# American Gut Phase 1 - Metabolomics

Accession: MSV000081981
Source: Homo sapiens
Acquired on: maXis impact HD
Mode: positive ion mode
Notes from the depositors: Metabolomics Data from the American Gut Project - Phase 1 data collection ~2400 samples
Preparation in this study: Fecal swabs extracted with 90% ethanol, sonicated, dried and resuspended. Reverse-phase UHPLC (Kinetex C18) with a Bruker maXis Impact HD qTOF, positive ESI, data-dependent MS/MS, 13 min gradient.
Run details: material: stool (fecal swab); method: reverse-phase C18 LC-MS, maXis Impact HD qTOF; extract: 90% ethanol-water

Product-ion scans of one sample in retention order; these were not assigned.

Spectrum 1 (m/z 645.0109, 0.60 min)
strong (>30%): 83.075 446.848 479.008 560.053 645.014
medium (5-30%): 306.838 335.020 346.932 350.171 430.932 457.861 467.702 474.353 550.924 587.302 602.025 603.016 642.003

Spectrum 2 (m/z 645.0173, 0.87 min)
strong (>30%): 335.052 358.225 381.065 402.920 418.943 442.742 474.022 479.806 490.460 494.655 522.065 549.918 557.265 578.811 587.967 606.935 634.694 640.994

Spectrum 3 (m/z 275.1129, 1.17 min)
strong (>30%): 275.112
medium (5-30%): 105.045 176.933 231.083 234.967 246.988 250.941 258.277 259.110 265.136

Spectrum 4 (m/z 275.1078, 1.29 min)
strong (>30%): 275.111
medium (5-30%): 101.020 194.153 227.953 231.215 232.076 234.954 248.046 251.087

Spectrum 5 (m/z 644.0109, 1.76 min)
strong (>30%): 644.008
medium (5-30%): 185.979 280.994 311.943 318.849 376.867 389.071 391.475 414.928 504.981 544.738 590.609 602.031 626.273 629.641 639.965 641.000 641.497

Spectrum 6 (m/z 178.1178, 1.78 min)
strong (>30%): 91.057 119.049
medium (5-30%): 98.997 114.974 132.957 135.937 150.015

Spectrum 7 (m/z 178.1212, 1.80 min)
strong (>30%): 178.124
medium (5-30%): 105.030 117.060 119.050 154.093
weak (<5%): 116.988 118.986 128.977 153.018 153.956 154.961

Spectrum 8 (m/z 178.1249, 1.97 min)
strong (>30%): 178.124
medium (5-30%): 86.974 119.051 132.007 167.020
weak (<5%): 149.014

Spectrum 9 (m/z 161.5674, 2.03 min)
strong (>30%): 100.025 126.043 127.045 139.058 148.058
medium (5-30%): 135.060 137.011 137.984 139.986 157.016

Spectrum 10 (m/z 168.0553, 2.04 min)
strong (>30%): 168.053
medium (5-30%): 84.960 91.024 102.971 125.988 134.014 136.932 139.049 142.986 144.002 148.058 149.019 155.045 156.066 162.012

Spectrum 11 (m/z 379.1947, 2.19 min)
strong (>30%): 377.141 379.197
medium (5-30%): 98.991 115.078 133.086 151.980 184.138 228.199 239.022 262.156 295.779 313.221 315.203 319.153 334.154 355.200 362.426 377.059

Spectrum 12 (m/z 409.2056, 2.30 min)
strong (>30%): 391.197 409.205
medium (5-30%): 116.972 130.998 163.029 229.148 267.951 304.866 349.095 365.143 377.010
weak (<5%): 100.989 130.073 305.897 308.074 339.218 357.236 378.999

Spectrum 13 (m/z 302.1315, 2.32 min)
strong (>30%): 87.039 129.003 130.068 136.060 154.935 167.140 226.059 243.901 283.182 300.172 302.129

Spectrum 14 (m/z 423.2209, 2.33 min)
strong (>30%): 423.220
medium (5-30%): 132.006 199.130 223.999 275.029 319.949 331.955 364.078 364.421 366.162 384.961 387.187 405.177 406.878 421.223
weak (<5%): 231.164 267.132 334.990

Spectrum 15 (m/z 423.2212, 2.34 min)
strong (>30%): 423.219
medium (5-30%): 131.004 143.046 152.953 157.975 185.114 234.831 269.033 270.964 293.705 313.205 335.110 364.074 367.147 398.869 402.855 405.169 421.217

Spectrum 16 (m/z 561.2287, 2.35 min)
strong (>30%): 561.225
medium (5-30%): 81.033 222.978 236.937 241.087 277.124 308.050 367.046 383.084 393.217 430.838 435.133 481.256 482.270 500.214 543.210 544.226 546.902

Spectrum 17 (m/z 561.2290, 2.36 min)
strong (>30%): 481.265 561.228
medium (5-30%): 175.032 187.062 249.085 263.141 286.110 297.076 305.038 314.940 396.484 411.928 445.227 455.155 457.426 463.257 540.790 542.295

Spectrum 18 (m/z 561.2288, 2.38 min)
strong (>30%): 293.015
medium (5-30%): 271.036 295.014 311.027 481.263 543.213 561.224
weak (<5%): 199.103 212.128 255.717 271.153 274.043 310.046 345.016 465.506 466.758 479.206 528.961

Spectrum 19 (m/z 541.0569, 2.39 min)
strong (>30%): 156.011 271.033
medium (5-30%): 272.035 273.030
weak (<5%): 108.045 116.029 157.016 158.005 168.964 177.974 269.115 271.113 272.250 429.115 477.971 539.248

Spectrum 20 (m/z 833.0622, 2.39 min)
strong (>30%): 293.014
medium (5-30%): 294.015 295.013 563.038
weak (<5%): 199.952 271.027 311.026 564.040 565.032

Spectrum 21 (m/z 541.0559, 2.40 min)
strong (>30%): 156.012 271.032
medium (5-30%): 272.035 273.029
weak (<5%): 92.051 108.047 110.076 116.026 157.013 158.007 177.976

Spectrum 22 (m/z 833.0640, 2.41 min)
strong (>30%): 293.014
medium (5-30%): 294.018 295.009 563.037
weak (<5%): 271.029 310.994 311.029 564.039 565.032

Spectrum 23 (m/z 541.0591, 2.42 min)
strong (>30%): 156.012 271.032
medium (5-30%): 272.036 273.026
weak (<5%): 108.045 116.025 143.089 157.014 158.006 169.071 197.076 270.084 271.093 272.003 353.203 361.120 518.910 529.061

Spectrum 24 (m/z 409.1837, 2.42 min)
strong (>30%): 407.187 409.185
medium (5-30%): 349.181 407.112
weak (<5%): 106.055 123.022 189.049 198.062 208.051 210.956 235.101 269.112 276.026 287.120 306.118 320.136 360.973 383.989

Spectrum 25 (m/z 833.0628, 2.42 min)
strong (>30%): 293.014
medium (5-30%): 271.030 294.014 295.005 311.021 563.049
weak (<5%): 195.121 292.972 299.040 309.016 310.992 392.924 427.128 564.044 565.034 610.077 622.045 636.493

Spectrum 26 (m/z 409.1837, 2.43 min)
strong (>30%): 407.188
medium (5-30%): 349.186 409.185
weak (<5%): 350.188

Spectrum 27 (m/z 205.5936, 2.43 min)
strong (>30%): 161.063 162.066 163.033 183.080 189.132
medium (5-30%): 115.005 117.037 126.044 139.054 145.064 158.007 160.051 163.062 164.810 180.979 182.953 183.003 189.044

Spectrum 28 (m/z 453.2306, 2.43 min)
strong (>30%): 453.232
medium (5-30%): 115.053 163.028 251.078 309.072 409.184 435.228 436.219
weak (<5%): 247.928 275.108 278.092 303.230 321.116 350.200 352.733 405.969 427.938 451.213

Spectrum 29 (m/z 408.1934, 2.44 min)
strong (>30%): 349.185 408.191
weak (<5%): 337.205 350.192

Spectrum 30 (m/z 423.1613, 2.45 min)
strong (>30%): 421.168 423.162
medium (5-30%): 143.083 145.014 168.940 173.135 207.051 227.060 244.935 256.006 256.804 271.015 348.032 353.954 357.999 363.160 363.348 420.149

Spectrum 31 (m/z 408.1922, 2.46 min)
strong (>30%): 349.182 408.193
medium (5-30%): 165.034 232.044
weak (<5%): 131.083 167.030 173.079 196.243 270.116 287.882 293.089 349.085 353.183 380.410 387.966 396.842 399.853 405.011

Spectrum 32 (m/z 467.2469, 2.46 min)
strong (>30%): 467.246
medium (5-30%): 135.113 175.087 227.108 281.818 348.043 349.068 378.315 410.997 449.200 464.284 465.253
weak (<5%): 211.141 231.118 277.067 371.003 371.064 382.880

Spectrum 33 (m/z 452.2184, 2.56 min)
strong (>30%): 393.210 452.219
medium (5-30%): 394.213 395.212
weak (<5%): 241.045 333.109 349.188 359.240 407.181 442.701

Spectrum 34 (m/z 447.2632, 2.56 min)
strong (>30%): 103.038 133.087 429.233
medium (5-30%): 87.042 89.061 131.070 147.064 177.110 191.093 207.124 221.136 235.124 393.209 430.238 447.262
weak (<5%): 175.101 315.022 327.197

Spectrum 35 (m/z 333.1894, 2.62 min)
strong (>30%): 333.188
medium (5-30%): 116.109 171.073 212.170 249.066 257.044 290.085 292.005 309.866 331.105 331.153 331.203
weak (<5%): 215.059 331.264

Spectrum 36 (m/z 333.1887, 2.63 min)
strong (>30%): 333.188
medium (5-30%): 116.109 156.961 159.801 170.101 185.983 253.093 255.033 272.920 273.062 331.107 331.135 331.206
weak (<5%): 292.074

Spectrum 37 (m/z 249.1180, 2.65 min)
strong (>30%): 249.117
medium (5-30%): 145.017 148.058 161.064 205.090 207.055 227.106 233.064 233.089
weak (<5%): 126.043 134.065 158.153 163.027 174.074 183.080 188.075 218.095 225.063

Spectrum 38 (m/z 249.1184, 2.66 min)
strong (>30%): 249.117
medium (5-30%): 118.999 124.091 134.956 145.002 148.061 161.068 163.027 181.039 196.094 205.088 227.102 229.098 230.163 240.121
weak (<5%): 154.028 166.993 208.040

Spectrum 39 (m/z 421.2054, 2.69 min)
strong (>30%): 421.201
medium (5-30%): 136.093 170.078 192.888 203.109 239.170 249.002 265.124 351.962 364.164 383.375 388.928 399.061 419.228
weak (<5%): 145.102 311.029 332.970 377.911

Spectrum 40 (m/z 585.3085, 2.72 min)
strong (>30%): 585.313
medium (5-30%): 128.062 133.087 156.087 232.934 253.019 271.131 275.090 292.139 293.902 323.169 475.078 489.841 512.376 524.953 541.261 560.324 583.285

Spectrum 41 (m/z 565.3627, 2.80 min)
strong (>30%): 89.060 133.087 547.331 565.362
medium (5-30%): 134.088 177.113 309.189 548.337
weak (<5%): 85.067 87.046 97.993 221.140 222.141 239.161 304.056 327.198 354.224 549.337

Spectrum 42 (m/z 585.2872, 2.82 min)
strong (>30%): 583.294 585.289
medium (5-30%): 567.294 583.240
weak (<5%): 202.036 210.897 227.925 348.925 371.039 401.073 433.204 444.210 453.205 469.135 552.079 565.224 576.718 583.146

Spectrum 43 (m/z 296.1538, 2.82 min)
strong (>30%): 296.150
medium (5-30%): 160.120 167.016 176.091 179.089 181.045 193.937 204.992 221.069 249.044 255.074 268.959 272.138 286.084 294.145

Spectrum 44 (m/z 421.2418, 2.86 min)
strong (>30%): 421.240
medium (5-30%): 419.227
weak (<5%): 89.062 146.085 157.108 190.089 199.092 207.094 221.140 227.208 228.199 231.055 237.079 244.993 272.146 281.804 375.215 404.047

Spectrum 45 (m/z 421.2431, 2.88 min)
strong (>30%): 421.244
medium (5-30%): 134.977 194.119 238.068 255.045 350.839 373.209 373.727 419.224
weak (<5%): 177.107 214.080 217.053 223.887 334.139 356.952 357.031 363.162 369.979

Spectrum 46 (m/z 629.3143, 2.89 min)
strong (>30%): 627.322 629.316
weak (<5%): 137.026 155.068 183.085 337.095 361.129 431.171 446.071 447.209 485.199 507.224 551.120 577.238 583.302 611.336 613.353 627.201

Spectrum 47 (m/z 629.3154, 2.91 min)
strong (>30%): 627.321 629.313
medium (5-30%): 569.316
weak (<5%): 235.009 291.097 306.974 315.154 315.659 343.051 363.071 383.748 488.139 500.497 583.295 596.089 611.315 626.835 627.219

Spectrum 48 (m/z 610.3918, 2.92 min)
strong (>30%): 89.059 591.358 608.385
medium (5-30%): 133.086 177.113 221.140 592.364 610.391
weak (<5%): 87.043 90.064 134.082 175.096 265.164 359.100 369.039 397.241 593.368 608.319

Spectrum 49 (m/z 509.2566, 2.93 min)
strong (>30%): 509.261
medium (5-30%): 142.055 151.077 218.836 224.110 242.973 273.121 284.001 314.074 359.928 371.208 392.692 394.218 431.169 446.716 488.982 507.208 507.273

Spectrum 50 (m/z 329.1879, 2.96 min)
strong (>30%): 89.060 133.085 166.093
medium (5-30%): 90.064 91.062 97.063 144.078 166.182 171.033 175.093 177.117 181.987 188.095 191.054 199.099 265.161 283.141 308.013

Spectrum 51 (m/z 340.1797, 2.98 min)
strong (>30%): 340.179
weak (<5%): 90.063 133.085 166.090 188.109 191.007 198.079 203.962 220.098 227.124 254.082 271.829 305.008 315.660 316.159 333.051 337.671 338.169

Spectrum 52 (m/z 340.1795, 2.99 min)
strong (>30%): 340.178
medium (5-30%): 89.058
weak (<5%): 133.080 141.104 142.043 145.082 147.114 166.088 167.010 185.076 190.036 221.108 221.852 263.136 303.109 316.165 329.689 338.678

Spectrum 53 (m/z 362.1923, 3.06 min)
strong (>30%): 362.194
medium (5-30%): 360.183
weak (<5%): 88.048 89.058 131.072 146.993 155.072 166.088 177.116 189.110 207.056 219.113 249.927 254.153 267.057 277.966 278.094 340.958

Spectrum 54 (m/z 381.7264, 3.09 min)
strong (>30%): 89.060 133.087 144.077 166.092 177.113 188.106 373.216
medium (5-30%): 80.051 199.128 210.116 221.136 232.130 233.069 251.085 265.160 277.089 351.219 373.713

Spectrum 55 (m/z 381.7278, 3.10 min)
strong (>30%): 89.061 133.086 144.078 166.090 177.114 188.105 210.117 373.216
medium (5-30%): 161.060 196.089 207.052 218.101 221.140 251.078 277.095 293.146 337.174 359.185

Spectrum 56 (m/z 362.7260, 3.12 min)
strong (>30%): 89.059 102.069 133.088 155.101 177.111
medium (5-30%): 80.055 90.062 91.055 111.075 124.080 133.057 134.088 146.093 156.104 168.110 178.118 190.119 199.126

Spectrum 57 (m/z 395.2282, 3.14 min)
strong (>30%): 89.060 133.086 144.078 166.090 177.112
medium (5-30%): 111.072 124.082 134.090 155.099 188.105 199.128 210.116 221.143 222.144 276.159
weak (<5%): 175.095 189.109 393.204

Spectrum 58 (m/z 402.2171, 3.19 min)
strong (>30%): 89.061 103.039 133.087 221.137 235.121
medium (5-30%): 80.054 151.070 166.094 177.111 188.103 199.129 232.126 283.171 309.194 319.075 348.204 376.996 384.241

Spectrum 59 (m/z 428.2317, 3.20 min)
strong (>30%): 428.232
medium (5-30%): 89.061 133.086 166.090 417.241 425.727
weak (<5%): 144.079 177.111 188.104 210.114 232.131 254.147 276.154 298.171 347.166 417.747 425.215 426.224

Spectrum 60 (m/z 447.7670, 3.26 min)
strong (>30%): 89.061 133.087 177.112 188.105 439.256 439.760
medium (5-30%): 87.044 124.080 144.079 166.088 210.119 232.129 254.142 261.130 262.123 276.161 298.170 446.210

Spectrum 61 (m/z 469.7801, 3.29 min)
strong (>30%): 89.060 133.085 144.077 166.091 177.112 188.103 232.131 461.268
medium (5-30%): 87.046 155.102 210.118 221.136 243.155 254.142 276.155 447.232 450.774 461.769

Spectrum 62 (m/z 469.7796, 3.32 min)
strong (>30%): 89.060 103.037 133.085 177.111 188.105 210.118 221.144 461.262
medium (5-30%): 144.078 166.089 195.094 218.100 232.126 243.151 254.145 435.218 450.281 467.152

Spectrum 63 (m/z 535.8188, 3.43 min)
strong (>30%): 89.060 133.087 166.092 177.113 188.104 210.116 254.146 527.309 527.806
medium (5-30%): 144.077 193.051 221.138 232.129 243.151 265.163 276.151 524.826 528.309

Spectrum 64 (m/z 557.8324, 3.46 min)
strong (>30%): 89.061 133.086 166.090 177.112 549.321 549.823 557.831
medium (5-30%): 134.089 144.078 188.102 210.118 221.138 232.129 254.143 276.155 546.842 547.347 550.324

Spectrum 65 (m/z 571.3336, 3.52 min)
strong (>30%): 89.060 133.087 177.113 221.138
medium (5-30%): 80.055 87.045 144.077 166.091 188.103 199.127 210.119 232.128 254.150 298.168 309.196 568.309 569.300 571.328

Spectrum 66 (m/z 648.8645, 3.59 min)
strong (>30%): 645.885 646.386 648.865
medium (5-30%): 89.060 133.087 144.078 177.112 210.118 637.372 637.877 638.377 645.358 646.890
weak (<5%): 166.091 188.105 232.131 254.145 276.159

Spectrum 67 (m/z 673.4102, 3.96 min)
strong (>30%): 89.061 133.086 177.113 221.140
medium (5-30%): 80.054 117.094 124.080 144.077 146.095 166.091 168.107 188.103 199.127 210.118 243.148 265.166 671.404 671.745

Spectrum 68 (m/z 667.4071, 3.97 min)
strong (>30%): 89.060 133.087 155.099 177.113 199.126 221.140
medium (5-30%): 80.056 87.045 102.069 124.082 131.069 146.094 168.109 210.119 243.152 265.162 287.182 309.193

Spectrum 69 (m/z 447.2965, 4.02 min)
strong (>30%): 447.293
medium (5-30%): 149.031 193.051 237.081
weak (<5%): 194.055 216.132 238.080 284.162 293.055 339.188 343.846 385.096 420.517 427.737 428.314 429.117 429.322 445.248

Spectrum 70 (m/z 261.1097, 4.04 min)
strong (>30%): 261.112
medium (5-30%): 123.114 131.082 149.017 174.962 197.118 200.200 209.009 219.932

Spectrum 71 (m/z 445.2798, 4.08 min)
strong (>30%): 445.278
medium (5-30%): 80.946 102.066 115.078 124.113 130.075 161.129 177.017 177.119 182.111 243.043 281.158 310.941 316.999 361.206 368.952 433.041 443.040

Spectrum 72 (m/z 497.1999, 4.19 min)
strong (>30%): 497.199
medium (5-30%): 89.062 117.054 133.102 153.996 156.884 166.091 175.116 205.053 214.152 249.173 277.103 281.832 377.155 379.232 385.971 437.174 438.176

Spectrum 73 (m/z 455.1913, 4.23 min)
strong (>30%): 455.190
medium (5-30%): 83.091 133.082 155.102 169.099 176.109 193.124 215.109 256.144 260.104 275.121 335.144 382.194 383.291 393.151 395.165 453.171 453.198

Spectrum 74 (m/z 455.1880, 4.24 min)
strong (>30%): 455.187
medium (5-30%): 127.074 133.103 147.115 159.022 193.123 193.187 210.116 212.137 275.132 339.175 371.118 393.164 405.206 440.140 453.176 453.213 453.308
